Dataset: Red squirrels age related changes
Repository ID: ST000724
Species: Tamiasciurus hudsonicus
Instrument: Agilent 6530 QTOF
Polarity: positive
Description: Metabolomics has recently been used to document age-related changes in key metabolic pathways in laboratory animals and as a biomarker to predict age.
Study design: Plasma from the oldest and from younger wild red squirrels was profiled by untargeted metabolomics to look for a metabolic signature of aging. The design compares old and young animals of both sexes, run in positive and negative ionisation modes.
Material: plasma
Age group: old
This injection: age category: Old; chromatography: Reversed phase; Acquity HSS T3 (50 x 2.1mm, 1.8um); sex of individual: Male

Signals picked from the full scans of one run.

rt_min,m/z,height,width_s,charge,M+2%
1.01,154.045,1.9e4,4,1,-
1.02,132.073,2.0e4,9,-,-
1.03,236.996,3.2e4,7,1,-
1.05,215.014,6.7e5,5,1,2
1.05,129.015,6.0e4,5,-,-
1.05,175.020,2.8e4,5,-,-
1.05,429.023,2.6e4,5,1,-
1.05,407.041,2.4e4,4,1,-
1.05,147.026,2.1e4,4,-,-
1.05,210.058,1.8e4,5,-,-
1.06,318.117,2.8e4,8,1,-
1.06,139.000,2.4e4,5,1,-
1.11,404.174,2.8e4,5,1,8
1.12,123.053,2.3e4,6,-,-
1.16,172.038,2.4e4,7,-,-
1.22,130.049,5.0e4,5,1,-
1.24,129.050,1.2e5,15,-,-
1.26,202.178,4.2e4,6,1,-
1.28,154.045,1.9e4,8,1,-
1.29,153.039,5.8e4,6,-,-
1.31,218.137,5.5e4,6,1,-
1.33,229.153,5.4e4,34,-,-
1.34,182.080,1.1e6,6,1,1
1.34,165.053,1.7e5,6,1,-
1.34,136.074,7.8e4,6,-,-
1.34,204.061,3.0e4,9,1,-
1.40,307.079,3.4e4,3,2,-
1.53,559.152,1.1e5,21,1,6
1.53,154.083,3.5e4,12,-,-
1.53,132.102,3.7e6,13,1,1
1.53,86.097,1.7e6,14,1,-
1.53,291.070,7.3e4,37,1,3
1.66,218.138,6.3e4,5,1,-
1.73,131.075,9.1e4,6,-,-
1.73,175.048,1.8e4,13,-,-
1.81,445.183,6.2e4,12,1,4
1.81,160.075,3.7e4,7,1,-
1.81,177.102,2.5e4,9,-,-
1.83,268.104,1.8e4,8,-,-
1.83,153.065,1.2e5,14,-,-
